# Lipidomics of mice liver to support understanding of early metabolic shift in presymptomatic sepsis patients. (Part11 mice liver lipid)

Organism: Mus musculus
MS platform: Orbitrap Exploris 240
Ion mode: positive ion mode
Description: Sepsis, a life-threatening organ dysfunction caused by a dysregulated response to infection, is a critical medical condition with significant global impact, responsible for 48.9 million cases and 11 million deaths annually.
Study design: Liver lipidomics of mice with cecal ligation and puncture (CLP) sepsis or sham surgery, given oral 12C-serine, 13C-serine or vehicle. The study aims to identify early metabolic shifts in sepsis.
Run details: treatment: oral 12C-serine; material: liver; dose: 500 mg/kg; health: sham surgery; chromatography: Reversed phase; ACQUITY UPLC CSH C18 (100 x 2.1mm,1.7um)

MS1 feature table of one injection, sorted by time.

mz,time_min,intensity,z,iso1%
227.175,13.92,2.0e5,-,-
227.448,13.92,1.6e5,-,-
1241.274,13.93,9.1e5,1,122
203.086,13.93,8.7e5,-,-
1221.531,13.93,8.0e5,-,-
1117.241,13.93,8.0e5,1,73
1261.371,13.93,8.0e5,-,-
1221.163,13.93,7.7e5,1,110
1247.358,13.93,7.0e5,-,-
1190.314,13.93,6.7e5,-,-
758.222,13.93,5.4e5,-,-
702.413,13.93,3.0e5,-,-
1176.292,13.93,2.7e5,-,-
224.956,13.93,2.3e5,-,-
1175.302,13.93,2.3e5,-,-
282.905,13.93,1.9e5,-,-
396.332,13.93,1.8e5,-,-
354.285,13.93,1.8e5,-,-
426.343,13.93,1.6e5,-,-
739.885,13.93,1.6e5,-,-
1191.316,13.94,9.6e5,1,106
823.667,13.94,8.1e5,1,60
1134.255,13.94,7.5e5,1,93
1116.243,13.94,6.0e5,-,-
684.203,13.94,4.4e5,-,-
359.028,13.94,3.9e5,-,-
715.674,13.94,3.8e5,-,-
1162.284,13.94,3.4e5,-,-
690.603,13.94,3.2e5,-,-
408.368,13.94,2.5e5,-,-
1369.265,13.94,2.3e5,-,-
682.179,13.94,2.1e5,-,-
828.702,13.94,1.8e5,-,-
1383.290,13.95,3.6e5,1,105
440.358,13.95,2.7e5,-,-
751.561,13.95,2.6e5,-,-
537.535,13.95,2.5e5,-,-
355.070,13.95,2.3e5,-,-
299.062,13.95,2.3e5,-,-
1386.290,13.95,2.2e5,-,-
